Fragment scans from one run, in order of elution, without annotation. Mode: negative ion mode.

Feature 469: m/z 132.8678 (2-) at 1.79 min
58.946:0.01,60.099:0.01,60.593:0.01,66.656:0.01,78.366:0.01,81.306:0.01,91.634:0.01,105.120:0.01,120.280:0.01,127.910:0.01
132.868:1.00,137.631:0.01

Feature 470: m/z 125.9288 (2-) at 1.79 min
71.434:0.08,125.929:1.00

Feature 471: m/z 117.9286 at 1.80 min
100.926:0.09,101.013:0.02,117.929:1.00

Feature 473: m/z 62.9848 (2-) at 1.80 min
62.985:1.00,62.992:0.33

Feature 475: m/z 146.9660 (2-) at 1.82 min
61.988:1.00,146.966:0.01

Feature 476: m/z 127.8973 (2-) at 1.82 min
58.494:0.01,61.091:0.01,70.369:0.01,74.630:0.01,84.009:0.01,89.805:0.01,90.796:0.01,92.459:0.01,108.491:0.01,116.540:0.01
127.897:1.00,131.902:0.01,143.923:0.01,146.614:0.01

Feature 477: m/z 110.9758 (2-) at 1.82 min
50.222:0.01,51.161:0.01,53.485:0.01,56.624:0.01,56.639:0.01,58.900:0.01,62.240:0.01,74.160:0.01,75.263:0.01,78.312:0.01
79.339:0.01,79.957:0.08,80.061:0.01,95.935:0.01,95.952:0.02,99.428:0.01,100.864:0.01,101.646:0.01,110.976:1.00,126.571:0.01

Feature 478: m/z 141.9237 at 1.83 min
52.956:0.03,61.894:0.04,81.873:0.03,99.926:1.00,109.934:0.86,141.924:0.41

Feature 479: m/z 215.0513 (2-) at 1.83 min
52.254:0.01,60.613:0.01,66.467:0.01,89.741:0.01,96.950:0.01,102.566:0.01,110.849:0.01,114.937:0.13,116.934:0.08,121.895:0.01
123.902:0.02,132.533:0.02,135.331:0.02,140.664:0.02,211.861:0.01,215.052:1.00,218.472:0.02

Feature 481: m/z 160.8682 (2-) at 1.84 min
90.018:0.01,92.271:0.01,93.606:0.01,107.879:0.01,123.902:0.49,125.900:1.00,134.538:0.01,146.518:0.01,160.869:0.10,163.313:0.01
164.542:0.01,165.411:0.01,170.905:0.01

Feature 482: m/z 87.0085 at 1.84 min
54.137:0.50,58.526:0.50,60.374:0.58,62.968:0.57,62.970:0.51,65.523:0.49,81.587:0.60,87.009:1.00

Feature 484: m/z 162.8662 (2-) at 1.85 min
57.193:0.04,61.189:0.04,61.988:0.08,65.285:0.04,65.451:0.04,70.494:0.04,71.289:0.04,91.734:0.05,92.482:0.05,93.415:0.04
106.224:0.06,109.079:0.05,116.921:0.07,120.354:0.05,120.490:0.05,125.784:0.05,125.900:1.00,127.897:0.65,143.653:0.05,158.338:0.05
160.467:0.05,162.866:0.13

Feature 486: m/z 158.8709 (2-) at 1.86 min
114.949:0.03,116.929:0.10,123.902:1.00,158.871:0.07

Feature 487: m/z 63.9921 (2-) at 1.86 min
63.962:0.02,63.992:1.00

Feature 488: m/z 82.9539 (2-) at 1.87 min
50.870:0.01,51.197:0.01,53.571:0.01,61.505:0.01,62.722:0.01,66.959:0.04,67.849:0.01,71.295:0.01,74.280:0.01,82.954:1.00
87.986:0.01,94.895:0.01,103.741:0.01

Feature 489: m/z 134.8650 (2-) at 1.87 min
54.311:0.01,54.401:0.01,55.340:0.01,55.860:0.01,59.440:0.01,68.889:0.01,79.654:0.01,87.601:0.01,91.633:0.01,102.408:0.01
103.167:0.01,107.444:0.01,115.786:0.01,118.402:0.01,129.671:0.01,134.865:1.00

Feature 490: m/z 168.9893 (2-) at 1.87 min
55.610:0.06,58.997:0.05,64.693:0.06,66.484:0.07,78.536:0.08,83.505:0.06,89.200:0.07,98.857:0.07,100.068:0.06,116.909:0.07
131.891:0.07,134.865:0.57,143.290:0.09,154.012:0.07,168.990:1.00,185.822:0.08

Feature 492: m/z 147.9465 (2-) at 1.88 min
59.899:0.04,72.408:0.03,90.774:0.03,91.775:0.03,95.427:0.03,95.505:0.03,97.503:0.03,103.813:0.03,103.957:1.00,104.587:0.03
105.501:0.03,106.286:0.03,106.931:0.03,110.903:0.03,115.250:0.04,124.368:0.03,147.947:0.06,167.999:0.03

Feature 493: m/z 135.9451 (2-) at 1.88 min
50.149:0.06,80.965:0.77,86.638:0.06,105.960:0.42,109.942:0.78,135.945:1.00,154.241:0.06

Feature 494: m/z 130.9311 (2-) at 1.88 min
53.751:0.03,54.125:0.03,56.744:0.03,68.404:0.05,87.045:0.05,87.233:0.04,89.336:0.04,91.345:0.04,96.015:0.03,120.977:0.04
130.931:1.00,138.887:0.04,143.668:0.04,149.583:0.04

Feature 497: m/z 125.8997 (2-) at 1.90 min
125.900:1.00,125.929:0.07

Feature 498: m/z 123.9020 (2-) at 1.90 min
123.902:1.00

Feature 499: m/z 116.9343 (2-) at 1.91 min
73.029:0.01,99.926:0.11,116.934:1.00

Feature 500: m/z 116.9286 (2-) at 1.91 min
99.926:0.11,116.929:1.00

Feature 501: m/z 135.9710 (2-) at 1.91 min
80.965:0.07,105.961:0.02,109.942:0.08,135.971:1.00

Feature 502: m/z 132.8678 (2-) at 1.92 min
55.084:0.01,56.964:0.01,60.235:0.01,62.520:0.01,75.963:0.01,77.647:0.01,89.536:0.01,91.633:0.01,109.497:0.01,132.868:1.00
137.902:0.01

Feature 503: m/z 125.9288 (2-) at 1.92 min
125.900:1.00,125.929:0.08

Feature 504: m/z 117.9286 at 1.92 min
51.902:0.01,69.995:0.01,86.070:0.01,86.115:0.01,100.926:0.09,117.929:1.00

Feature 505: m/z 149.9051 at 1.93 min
105.955:0.30,114.936:1.00,123.902:0.02

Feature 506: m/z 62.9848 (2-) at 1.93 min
62.985:1.00,62.992:0.34

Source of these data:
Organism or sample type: Mus musculus
MS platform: Thermo Exactive Plus Orbitrap
Study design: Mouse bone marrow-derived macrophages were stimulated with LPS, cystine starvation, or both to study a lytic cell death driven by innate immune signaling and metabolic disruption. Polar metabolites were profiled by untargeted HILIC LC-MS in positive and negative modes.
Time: 9 h
Material: bone marrow-derived macrophages
Treatment: LPS
Method: HILIC, negative mode
Genotype: wild type
Data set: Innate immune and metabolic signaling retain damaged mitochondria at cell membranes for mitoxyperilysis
